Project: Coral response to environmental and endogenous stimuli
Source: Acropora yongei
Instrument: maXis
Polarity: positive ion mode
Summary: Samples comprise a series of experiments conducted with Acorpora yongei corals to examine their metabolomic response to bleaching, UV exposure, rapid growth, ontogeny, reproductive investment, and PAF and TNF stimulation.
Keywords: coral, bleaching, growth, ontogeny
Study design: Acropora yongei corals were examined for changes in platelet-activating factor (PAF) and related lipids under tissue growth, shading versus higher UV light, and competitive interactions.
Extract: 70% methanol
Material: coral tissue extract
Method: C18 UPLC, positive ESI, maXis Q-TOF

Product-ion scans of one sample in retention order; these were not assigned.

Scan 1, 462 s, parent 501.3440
x = [131.038, 158.965, 160.986, 205.126, 207.100, 212.940, 279.925, 287.180, 294.928, 327.223, 421.268, 438.231, 459.271, 499.260]
h = [76, 68, 63, 90, 68, 73, 79, 69, 79, 100, 72, 69, 66, 63]

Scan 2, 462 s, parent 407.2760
x = [95.086, 96.100, 138.069, 169.049, 224.056, 238.143, 277.038, 281.174, 282.172, 283.197, 295.150, 296.154, 318.089, 407.274]
h = [8, 9, 8, 8, 8, 10, 8, 25, 12, 10, 46, 10, 9, 100]

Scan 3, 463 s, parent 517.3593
x = [158.965, 171.060, 249.183, 292.223, 295.190, 297.290, 313.206, 331.303, 377.375, 389.192, 494.479, 499.364, 500.347, 517.355]
h = [21, 19, 19, 17, 20, 16, 17, 17, 17, 16, 24, 19, 17, 100]

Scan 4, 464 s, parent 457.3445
x = [123.045, 129.059, 131.002, 229.071, 275.164, 284.878, 289.220, 295.192, 313.205, 315.974, 371.097, 371.350, 387.253, 455.269]
h = [45, 53, 61, 40, 57, 51, 55, 77, 100, 55, 38, 37, 51, 41]

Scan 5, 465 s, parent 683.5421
x = [106.948, 176.039, 184.071, 264.964, 290.213, 328.859, 353.265, 354.267, 355.961, 414.247, 414.984, 431.165, 511.898, 622.349]
h = [13, 16, 14, 13, 16, 12, 100, 36, 12, 15, 12, 15, 12, 15]

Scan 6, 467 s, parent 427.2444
x = [104.102, 123.080, 165.018, 167.108, 169.121, 189.020, 195.027, 213.039, 243.086, 317.192, 351.213, 367.194, 391.166, 427.245]
h = [15, 15, 16, 20, 16, 26, 16, 17, 15, 16, 17, 100, 17, 37]

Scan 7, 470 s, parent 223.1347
x = [91.052, 95.084, 101.949, 105.072, 112.991, 119.084, 128.985, 131.002, 137.031, 149.013, 165.170, 167.019, 167.091, 185.020]
h = [18, 16, 33, 24, 21, 14, 14, 100, 17, 36, 19, 24, 14, 16]

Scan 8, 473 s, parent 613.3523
x = [95.085, 121.099, 125.059, 149.061, 149.098, 183.117, 211.114, 211.149, 237.165, 251.143, 275.176, 319.206, 553.331, 554.335]
h = [27, 36, 28, 32, 35, 26, 35, 44, 33, 27, 28, 31, 100, 24]

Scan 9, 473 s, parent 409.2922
x = [107.086, 121.105, 127.112, 133.099, 134.102, 135.113, 245.191, 246.099, 258.093, 281.172, 283.171, 295.149, 407.273, 409.293]
h = [25, 54, 35, 22, 24, 52, 26, 21, 30, 78, 29, 27, 100, 27]

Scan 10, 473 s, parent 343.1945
x = [110.978, 119.016, 122.111, 123.118, 137.026, 140.085, 151.010, 154.026, 171.033, 193.056, 259.133, 263.098, 315.168, 343.193]
h = [20, 20, 20, 20, 30, 19, 25, 21, 20, 23, 27, 20, 22, 100]

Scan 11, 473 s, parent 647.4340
x = [159.113, 207.115, 249.165, 301.198, 315.179, 343.193, 343.305, 344.198, 361.205, 362.206, 381.264, 448.300, 522.266, 647.426]
h = [7, 8, 11, 7, 7, 100, 8, 40, 39, 10, 7, 7, 9, 7]

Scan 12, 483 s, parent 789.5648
x = [163.074, 184.077, 403.277, 404.279, 405.286, 407.276, 408.284, 409.279, 411.259, 583.506, 729.481, 730.462, 730.500, 789.555]
h = [12, 21, 14, 33, 19, 100, 29, 17, 13, 16, 28, 16, 16, 12]

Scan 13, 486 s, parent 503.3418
x = [179.075, 222.198, 238.961, 272.142, 319.202, 367.120, 430.374, 435.359, 447.339, 471.316, 485.283, 501.340, 501.369, 503.342]
h = [17, 23, 19, 22, 17, 16, 23, 17, 18, 22, 18, 18, 19, 100]

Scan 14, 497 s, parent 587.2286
x = [107.963, 242.038, 433.262, 483.220, 484.218, 496.192, 500.169, 500.218, 511.213, 527.207, 528.206, 543.238, 544.243, 587.228]
h = [4, 4, 7, 6, 5, 4, 6, 7, 11, 7, 5, 11, 5, 100]

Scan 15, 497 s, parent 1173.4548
x = [560.362, 568.835, 587.228, 587.329, 587.589, 587.840, 588.231, 589.230, 590.252, 714.129, 717.404, 788.555, 835.094]
h = [3, 2, 100, 5, 3, 3, 37, 11, 3, 2, 2, 5, 3]

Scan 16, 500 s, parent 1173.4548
x = [90.980, 226.946, 587.230, 587.341, 587.628, 588.228, 588.575, 589.232, 590.257, 591.891, 713.743, 729.481, 898.726, 1110.419]
h = [6, 6, 100, 6, 6, 40, 5, 15, 5, 6, 5, 5, 5, 5]

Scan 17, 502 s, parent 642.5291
x = [103.035, 107.965, 181.086, 251.170, 294.928, 301.907, 393.295, 417.746, 438.874, 439.232, 627.564, 640.306, 640.513, 642.530]
h = [13, 15, 13, 12, 12, 12, 12, 15, 13, 15, 13, 12, 16, 100]

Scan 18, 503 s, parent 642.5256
x = [137.133, 158.960, 193.083, 258.278, 299.191, 319.219, 328.654, 356.251, 377.240, 467.255, 627.558, 640.484, 640.515, 642.527]
h = [14, 20, 14, 13, 14, 14, 13, 13, 15, 14, 14, 21, 21, 100]

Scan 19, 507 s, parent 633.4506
x = [159.117, 161.131, 173.133, 183.117, 197.130, 201.166, 211.146, 213.161, 239.180, 267.210, 331.224, 332.229, 359.254, 633.451]
h = [58, 42, 40, 34, 37, 50, 50, 40, 45, 38, 100, 34, 61, 100]

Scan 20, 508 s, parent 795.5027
x = [133.104, 159.117, 161.128, 184.073, 184.116, 201.164, 257.187, 331.226, 359.261, 360.265, 493.277, 633.428, 780.551, 793.541]
h = [14, 16, 9, 100, 10, 10, 10, 18, 10, 15, 11, 10, 14, 11]

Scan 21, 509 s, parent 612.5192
x = [133.023, 149.130, 195.172, 196.179, 200.954, 239.239, 257.243, 267.174, 297.203, 298.204, 298.314, 308.257, 333.219, 612.518]
h = [7, 7, 15, 7, 6, 6, 9, 7, 22, 9, 6, 7, 6, 100]

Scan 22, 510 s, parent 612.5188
x = [97.097, 113.097, 144.094, 177.112, 181.073, 191.059, 195.176, 223.152, 297.209, 304.183, 356.273, 387.224, 583.525, 612.520]
h = [7, 7, 8, 9, 7, 7, 18, 7, 22, 7, 10, 7, 7, 100]

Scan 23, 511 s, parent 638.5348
x = [93.071, 109.102, 121.101, 130.085, 181.155, 184.890, 232.927, 279.176, 297.207, 298.208, 301.201, 349.213, 415.905, 638.536]
h = [9, 10, 9, 8, 10, 9, 10, 9, 20, 9, 9, 10, 9, 100]

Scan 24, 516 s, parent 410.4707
x = [104.107, 120.974, 147.113, 150.127, 167.083, 184.072, 186.219, 192.003, 214.255, 216.036, 268.109, 275.127, 297.239, 410.473]
h = [9, 9, 8, 14, 10, 12, 19, 12, 10, 9, 10, 9, 9, 100]

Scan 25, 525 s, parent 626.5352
x = [109.104, 137.129, 182.108, 189.157, 200.957, 217.084, 218.918, 226.949, 283.197, 294.945, 347.289, 563.391, 598.392, 626.538]
h = [17, 14, 17, 15, 39, 17, 15, 15, 16, 13, 15, 14, 14, 100]

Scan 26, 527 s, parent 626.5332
x = [109.106, 141.126, 170.109, 181.153, 194.924, 201.955, 223.095, 270.984, 281.175, 283.190, 347.304, 592.297, 624.622, 626.532]
h = [22, 18, 18, 18, 21, 21, 22, 18, 22, 70, 17, 18, 18, 100]

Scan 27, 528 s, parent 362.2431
x = [102.948, 121.029, 149.027, 158.957, 179.152, 181.102, 190.034, 268.148, 307.140, 307.224, 346.137, 349.164, 360.172, 362.241]
h = [5, 7, 6, 9, 11, 8, 5, 8, 5, 7, 8, 4, 5, 100]

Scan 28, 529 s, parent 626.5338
x = [99.112, 158.965, 200.950, 216.926, 226.955, 236.930, 270.868, 283.187, 312.289, 330.240, 334.867, 410.885, 539.415, 626.536]
h = [17, 14, 19, 17, 17, 15, 16, 19, 14, 14, 14, 14, 19, 100]

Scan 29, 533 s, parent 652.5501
x = [97.107, 144.104, 149.133, 158.960, 165.164, 189.163, 239.130, 243.947, 309.210, 310.927, 369.308, 410.230, 650.527, 652.551]
h = [6, 7, 7, 7, 16, 7, 9, 6, 12, 6, 6, 6, 6, 100]

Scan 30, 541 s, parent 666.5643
x = [148.014, 195.174, 200.955, 295.188, 297.204, 308.268, 396.882, 397.232, 417.319, 541.472, 604.458, 645.498, 664.455, 666.562]
h = [24, 18, 16, 18, 14, 14, 15, 14, 15, 16, 36, 15, 18, 100]

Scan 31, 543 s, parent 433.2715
x = [95.084, 105.071, 107.963, 134.106, 145.098, 149.127, 158.963, 178.995, 179.078, 249.121, 253.110, 326.255, 377.225, 431.252]
h = [100, 45, 53, 60, 50, 42, 65, 51, 45, 55, 55, 45, 45, 44]

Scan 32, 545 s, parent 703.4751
x = [159.970, 167.981, 184.073, 200.956, 226.949, 340.024, 380.331, 401.174, 404.834, 438.496, 440.922, 497.359, 700.584, 703.472]
h = [10, 9, 21, 13, 17, 9, 11, 8, 9, 10, 10, 11, 14, 100]

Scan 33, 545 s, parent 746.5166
x = [158.965, 184.071, 200.955, 226.953, 268.945, 270.985, 336.922, 355.210, 669.753, 685.397, 698.447, 708.428, 744.971, 746.515]
h = [6, 6, 8, 6, 6, 7, 8, 5, 5, 5, 8, 8, 7, 100]

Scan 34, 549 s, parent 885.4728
x = [227.957, 299.074, 300.059, 352.896, 423.299, 448.994, 460.896, 583.289, 584.290, 817.355, 817.484, 818.484, 819.490, 820.472]
h = [11, 11, 11, 11, 17, 11, 11, 28, 13, 12, 100, 63, 20, 17]

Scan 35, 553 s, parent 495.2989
x = [90.974, 96.043, 104.102, 158.966, 226.951, 247.092, 264.934, 268.953, 283.110, 291.139, 293.135, 301.184, 315.843, 495.298]
h = [10, 7, 7, 18, 8, 8, 7, 8, 8, 8, 8, 8, 7, 100]

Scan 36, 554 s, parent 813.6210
x = [128.950, 184.075, 185.076, 200.958, 341.214, 393.295, 404.911, 411.285, 441.285, 443.311, 443.887, 444.315, 445.323, 633.604]
h = [3, 5, 2, 3, 2, 11, 4, 3, 3, 100, 3, 26, 7, 2]

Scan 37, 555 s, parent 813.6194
x = [133.989, 135.002, 184.074, 185.076, 189.144, 251.252, 336.933, 393.300, 404.913, 443.313, 444.316, 445.316, 474.840, 540.904]
h = [8, 8, 33, 12, 9, 8, 9, 9, 14, 100, 44, 19, 8, 8]

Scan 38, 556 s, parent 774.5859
x = [104.107, 157.104, 184.074, 226.952, 270.974, 347.897, 413.277, 445.342, 504.411, 699.158, 715.429, 718.487, 768.048, 774.586]
h = [5, 6, 6, 16, 6, 7, 9, 6, 7, 7, 6, 6, 6, 100]

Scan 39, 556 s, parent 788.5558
x = [197.984, 310.927, 380.832, 431.843, 463.880, 514.874, 580.495, 605.482, 712.886, 729.479, 730.494, 731.488, 732.536, 788.558]
h = [16, 18, 17, 16, 15, 17, 15, 25, 16, 100, 36, 22, 19, 68]

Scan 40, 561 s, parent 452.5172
x = [107.965, 151.094, 204.924, 247.134, 271.096, 283.158, 320.868, 346.304, 385.172, 385.226, 391.241, 394.152, 450.241, 452.521]
h = [11, 11, 8, 11, 9, 8, 10, 13, 7, 10, 10, 7, 12, 100]

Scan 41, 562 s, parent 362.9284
x = [123.116, 147.120, 158.964, 179.139, 188.034, 227.073, 244.866, 261.146, 277.073, 295.209, 331.261, 333.233, 361.250, 361.326]
h = [33, 25, 100, 59, 29, 24, 29, 31, 43, 28, 49, 36, 32, 29]

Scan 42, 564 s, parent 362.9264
x = [121.099, 123.080, 137.094, 158.964, 167.139, 179.141, 226.949, 305.134, 307.154, 331.263, 333.235, 334.265, 361.248, 361.370]
h = [48, 49, 76, 83, 48, 47, 50, 44, 45, 77, 50, 56, 100, 45]

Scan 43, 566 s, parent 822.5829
x = [184.070, 226.945, 333.248, 352.886, 409.249, 411.881, 420.884, 433.404, 451.276, 497.290, 680.484, 763.509, 764.511, 765.525]
h = [43, 24, 16, 18, 16, 25, 17, 17, 16, 16, 18, 100, 62, 25]

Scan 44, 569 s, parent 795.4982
x = [184.072, 185.071, 226.958, 238.983, 316.087, 388.855, 404.919, 430.927, 574.884, 593.271, 603.357, 654.503, 738.495, 795.497]
h = [100, 10, 11, 11, 10, 9, 9, 9, 9, 10, 11, 9, 10, 57]

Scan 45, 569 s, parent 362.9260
x = [90.982, 103.124, 111.079, 123.081, 131.086, 135.076, 147.120, 149.130, 158.964, 173.125, 179.143, 180.150, 350.161, 361.199]
h = [21, 22, 26, 22, 25, 23, 25, 21, 100, 27, 53, 25, 23, 22]

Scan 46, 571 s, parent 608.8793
x = [158.963, 200.952, 226.953, 268.941, 277.901, 281.172, 293.222, 311.273, 353.294, 394.296, 430.204, 517.484, 541.340, 605.443]
h = [15, 100, 33, 12, 16, 13, 13, 13, 13, 12, 13, 12, 16, 12]

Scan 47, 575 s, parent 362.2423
x = [90.978, 122.981, 123.076, 150.126, 158.965, 184.887, 184.993, 200.106, 226.955, 240.067, 265.113, 277.178, 286.122, 362.243]
h = [8, 10, 9, 8, 13, 10, 8, 8, 9, 7, 7, 10, 8, 100]

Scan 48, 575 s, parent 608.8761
x = [200.951, 226.947, 227.952, 259.251, 270.988, 294.942, 336.928, 337.947, 344.144, 404.913, 405.854, 605.419, 606.926, 607.275]
h = [43, 29, 15, 16, 17, 16, 100, 14, 16, 33, 14, 16, 22, 15]

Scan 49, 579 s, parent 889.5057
x = [104.106, 209.913, 226.953, 242.934, 294.944, 420.896, 462.873, 463.892, 531.889, 821.513, 822.511, 823.526, 823.582, 843.534]
h = [17, 15, 25, 21, 16, 18, 24, 15, 16, 100, 24, 23, 14, 19]

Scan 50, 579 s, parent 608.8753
x = [110.066, 129.985, 158.965, 200.952, 255.907, 267.122, 268.929, 270.980, 321.178, 336.926, 385.151, 395.139, 492.331, 577.387]
h = [9, 8, 9, 100, 8, 8, 14, 8, 10, 15, 9, 10, 9, 9]

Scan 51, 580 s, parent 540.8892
x = [135.004, 173.083, 182.901, 200.952, 242.893, 317.096, 336.922, 337.944, 404.799, 406.956, 538.330, 538.540, 538.596, 539.353]
h = [12, 15, 14, 100, 10, 11, 50, 10, 11, 10, 14, 14, 10, 11]

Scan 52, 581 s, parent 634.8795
x = [158.961, 175.147, 201.161, 206.151, 226.953, 252.879, 292.911, 294.934, 295.095, 308.914, 335.264, 466.571, 472.886, 632.424]
h = [38, 12, 14, 11, 100, 12, 10, 13, 11, 11, 14, 11, 10, 14]

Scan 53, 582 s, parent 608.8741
x = [100.037, 158.963, 200.952, 201.960, 203.039, 226.955, 235.134, 249.149, 252.876, 296.865, 336.945, 397.219, 435.332, 605.421]
h = [11, 16, 100, 16, 9, 19, 12, 9, 14, 9, 17, 8, 11, 10]

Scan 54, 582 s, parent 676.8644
x = [190.918, 200.952, 226.953, 233.933, 268.943, 269.018, 285.099, 298.919, 336.929, 337.934, 418.376, 441.319, 610.151, 641.605]
h = [15, 100, 33, 16, 15, 17, 17, 17, 32, 15, 15, 19, 16, 14]

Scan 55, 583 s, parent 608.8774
x = [129.991, 184.974, 193.089, 200.951, 265.275, 270.963, 270.987, 280.898, 294.856, 334.834, 336.929, 362.976, 394.898, 546.425]
h = [15, 14, 16, 100, 12, 11, 12, 11, 12, 11, 25, 12, 13, 11]

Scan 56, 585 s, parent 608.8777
x = [135.005, 184.890, 200.952, 201.954, 226.955, 237.150, 265.953, 268.941, 270.968, 277.092, 294.939, 334.161, 338.937, 396.201]
h = [17, 16, 100, 13, 20, 16, 13, 23, 12, 12, 17, 13, 14, 13]

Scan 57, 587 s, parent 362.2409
x = [104.967, 111.091, 135.002, 158.963, 204.181, 217.111, 226.948, 235.128, 241.064, 307.151, 332.145, 359.877, 360.157, 362.241]
h = [6, 6, 7, 18, 7, 6, 10, 9, 8, 6, 7, 7, 6, 100]

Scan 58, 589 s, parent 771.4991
x = [158.962, 161.019, 184.076, 226.950, 294.938, 323.036, 362.926, 409.172, 430.921, 441.291, 498.383, 572.884, 702.453, 771.502]
h = [28, 15, 36, 100, 26, 17, 40, 15, 26, 15, 17, 16, 17, 67]

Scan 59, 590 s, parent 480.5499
x = [135.002, 216.924, 222.148, 257.109, 264.935, 279.159, 307.115, 323.135, 337.150, 348.124, 390.855, 463.503, 478.341, 480.548]
h = [9, 7, 8, 8, 9, 9, 8, 7, 8, 9, 9, 8, 7, 100]

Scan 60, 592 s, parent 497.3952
x = [158.964, 186.884, 226.952, 251.132, 294.932, 307.188, 327.179, 415.345, 455.325, 476.271, 495.356, 495.576, 495.652, 497.400]
h = [48, 12, 31, 14, 11, 14, 13, 12, 13, 17, 13, 15, 13, 100]

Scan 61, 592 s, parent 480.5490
x = [128.955, 228.261, 234.924, 242.277, 256.305, 257.300, 263.963, 270.244, 270.314, 274.867, 299.893, 309.176, 441.290, 480.550]
h = [5, 4, 4, 8, 5, 6, 5, 6, 5, 5, 4, 5, 6, 100]

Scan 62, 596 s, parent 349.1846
x = [111.079, 242.289, 293.143]
h = [79, 100, 93]

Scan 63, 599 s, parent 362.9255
x = [90.973, 123.080, 147.113, 158.964, 208.095, 226.952, 230.064, 240.067, 247.183, 269.306, 345.729, 346.744, 361.165, 361.237]
h = [47, 49, 40, 100, 42, 49, 34, 42, 37, 30, 32, 41, 32, 94]

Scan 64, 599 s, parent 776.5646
x = [158.966, 226.954, 284.911, 314.193, 336.940, 349.023, 378.898, 420.920, 436.874, 463.245, 593.431, 647.567, 774.519, 776.565]
h = [12, 12, 12, 13, 24, 12, 12, 14, 13, 11, 11, 15, 20, 100]

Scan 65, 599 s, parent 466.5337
x = [149.060, 158.970, 160.129, 195.095, 214.255, 243.092, 270.332, 273.068, 273.144, 295.314, 298.902, 337.201, 397.219, 466.534]
h = [6, 8, 6, 6, 8, 6, 9, 8, 7, 7, 6, 7, 6, 100]

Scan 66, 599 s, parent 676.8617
x = [129.985, 136.007, 158.969, 200.951, 226.954, 268.941, 334.895, 336.926, 338.954, 350.236, 393.274, 401.227, 405.820, 479.334]
h = [16, 15, 24, 100, 29, 15, 16, 84, 24, 22, 14, 15, 15, 14]

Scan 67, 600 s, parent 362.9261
x = [127.149, 139.095, 158.964, 159.967, 167.141, 173.132, 226.952, 230.061, 261.196, 275.156, 306.142, 321.223, 360.121, 361.238]
h = [11, 11, 100, 10, 10, 12, 24, 10, 10, 13, 11, 11, 12, 29]

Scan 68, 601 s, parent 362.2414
x = [119.072, 149.018, 158.962, 170.961, 179.146, 184.889, 215.036, 226.955, 230.062, 240.057, 275.249, 291.169, 307.149, 362.240]
h = [7, 8, 19, 10, 10, 12, 7, 10, 11, 12, 11, 7, 9, 100]

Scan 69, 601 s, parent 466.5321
x = [107.969, 135.001, 158.967, 200.952, 214.257, 249.073, 287.108, 291.227, 295.144, 327.143, 353.161, 401.246, 430.841, 466.533]
h = [9, 9, 10, 10, 8, 10, 8, 9, 11, 9, 9, 11, 9, 100]

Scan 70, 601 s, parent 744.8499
x = [184.074, 200.953, 200.985, 201.951, 226.947, 253.084, 257.961, 268.940, 280.908, 282.982, 305.199, 336.925, 378.907, 404.914]
h = [44, 100, 20, 20, 23, 20, 19, 32, 19, 19, 20, 85, 32, 39]

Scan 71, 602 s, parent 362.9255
x = [90.976, 123.115, 135.080, 148.104, 158.964, 167.003, 168.989, 179.140, 185.897, 226.941, 232.059, 242.050, 289.132, 303.235]
h = [68, 46, 32, 41, 82, 32, 35, 100, 34, 58, 40, 39, 54, 32]

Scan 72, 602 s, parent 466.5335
x = [107.966, 123.040, 129.990, 158.966, 181.083, 184.992, 190.923, 214.243, 285.300, 291.145, 315.072, 400.254, 464.243, 466.537]
h = [8, 8, 7, 10, 8, 9, 10, 10, 10, 9, 9, 11, 10, 100]

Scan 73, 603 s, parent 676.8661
x = [133.984, 135.004, 151.035, 200.954, 201.952, 226.956, 268.950, 280.902, 336.929, 367.285, 405.849, 408.910, 606.398, 610.310]
h = [19, 13, 17, 100, 14, 13, 16, 20, 19, 14, 16, 15, 15, 18]

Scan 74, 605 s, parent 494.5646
x = [107.967, 184.890, 206.087, 221.146, 226.953, 270.313, 291.903, 312.263, 345.241, 425.173, 455.304, 475.395, 492.542, 494.564]
h = [7, 7, 8, 7, 8, 11, 7, 10, 8, 7, 8, 6, 10, 100]

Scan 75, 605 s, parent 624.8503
x = [132.993, 135.002, 153.088, 158.966, 200.952, 216.930, 218.925, 226.950, 282.894, 294.940, 347.155, 421.917, 435.290, 622.726]
h = [12, 15, 12, 28, 100, 25, 22, 30, 12, 14, 12, 13, 13, 15]

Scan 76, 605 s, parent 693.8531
x = [159.968, 164.005, 200.952, 216.924, 226.950, 240.922, 282.891, 285.933, 333.244, 336.923, 353.916, 362.926, 472.924, 690.508]
h = [21, 19, 100, 50, 55, 19, 21, 35, 22, 66, 28, 32, 23, 21]

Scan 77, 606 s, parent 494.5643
x = [135.050, 158.961, 181.080, 184.889, 243.282, 289.914, 292.805, 343.173, 357.144, 378.087, 381.189, 385.229, 492.557, 494.563]
h = [4, 5, 5, 4, 4, 5, 5, 4, 4, 4, 4, 4, 6, 100]

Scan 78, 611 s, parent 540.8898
x = [107.961, 116.875, 158.960, 181.081, 184.888, 185.112, 200.953, 226.953, 253.145, 268.973, 408.282, 409.224, 507.151, 512.412]
h = [16, 16, 16, 15, 12, 12, 100, 14, 16, 11, 18, 15, 14, 12]

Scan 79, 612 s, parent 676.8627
x = [129.995, 200.952, 200.983, 226.952, 265.962, 268.939, 278.990, 294.893, 294.934, 336.930, 349.194, 404.905, 471.178, 547.398]
h = [17, 100, 17, 38, 32, 24, 17, 16, 15, 49, 16, 17, 15, 17]

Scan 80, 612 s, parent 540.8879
x = [129.988, 130.986, 158.963, 184.888, 190.924, 200.951, 247.046, 252.879, 263.156, 282.277, 393.298, 399.240, 471.343, 479.308]
h = [12, 14, 13, 12, 16, 100, 13, 9, 12, 9, 9, 11, 9, 11]

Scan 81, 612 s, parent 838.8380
x = [158.964, 226.950, 294.933, 328.913, 362.931, 363.913, 364.916, 430.913, 432.836, 494.749, 498.898, 654.172, 699.505, 705.535]
h = [29, 100, 22, 13, 36, 13, 14, 15, 13, 14, 17, 13, 13, 17]

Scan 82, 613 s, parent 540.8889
x = [135.002, 158.967, 167.982, 200.953, 200.985, 202.951, 207.100, 238.989, 254.143, 265.965, 285.240, 298.132, 387.228, 471.342]
h = [16, 18, 14, 100, 17, 16, 14, 16, 14, 15, 14, 15, 14, 16]

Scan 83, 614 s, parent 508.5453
x = [200.948, 218.917, 240.064, 252.873, 256.267, 270.306, 279.159, 291.119, 312.872, 371.165, 387.287, 505.824, 506.565, 508.543]
h = [11, 10, 10, 10, 11, 10, 9, 11, 10, 13, 10, 13, 11, 100]

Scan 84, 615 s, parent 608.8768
x = [107.967, 158.965, 200.953, 201.256, 201.946, 255.229, 262.259, 287.038, 336.932, 490.389, 494.549, 594.667, 606.871, 608.873]
h = [16, 32, 100, 14, 21, 17, 15, 13, 15, 16, 25, 14, 14, 18]

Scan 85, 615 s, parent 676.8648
x = [135.006, 158.966, 200.952, 226.952, 294.924, 336.923, 337.965, 344.184, 369.082, 431.375, 470.361, 522.292, 656.525, 673.992]
h = [18, 15, 100, 31, 19, 55, 16, 19, 15, 17, 18, 17, 16, 19]

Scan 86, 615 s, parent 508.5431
x = [107.965, 131.083, 139.109, 174.955, 226.952, 232.902, 284.303, 287.125, 329.166, 371.173, 394.289, 493.559, 506.525, 508.544]
h = [15, 16, 17, 19, 29, 16, 17, 15, 14, 15, 16, 17, 14, 100]

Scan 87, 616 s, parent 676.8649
x = [129.990, 200.953, 226.952, 249.929, 265.969, 294.932, 296.930, 306.213, 336.922, 393.294, 404.908, 472.908, 537.622, 541.403]
h = [8, 100, 18, 9, 9, 10, 10, 13, 31, 16, 21, 8, 9, 8]

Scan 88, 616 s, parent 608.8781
x = [129.986, 132.991, 158.960, 200.950, 248.870, 249.165, 270.983, 314.197, 336.040, 336.918, 345.001, 355.072, 364.897, 606.417]
h = [10, 11, 15, 100, 9, 20, 15, 9, 9, 9, 11, 10, 9, 9]

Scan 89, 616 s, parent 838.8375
x = [158.970, 226.951, 294.962, 306.892, 362.929, 393.324, 420.872, 477.328, 484.218, 491.263, 510.252, 563.962, 582.872, 716.376]
h = [26, 100, 17, 16, 47, 16, 18, 18, 21, 18, 17, 18, 17, 19]

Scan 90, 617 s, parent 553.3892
x = [123.940, 181.826, 200.955, 216.921, 263.188, 266.898, 280.898, 281.182, 312.922, 313.179, 357.157, 490.443, 551.348, 553.393]
h = [16, 24, 23, 31, 17, 17, 20, 15, 21, 100, 15, 16, 29, 15]

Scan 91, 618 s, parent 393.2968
x = [135.095, 158.956, 175.130, 189.049, 223.132, 263.170, 277.176, 284.335, 303.126, 318.276, 348.319, 367.114, 375.189, 378.198]
h = [80, 100, 72, 85, 61, 77, 80, 87, 77, 74, 69, 72, 64, 64]
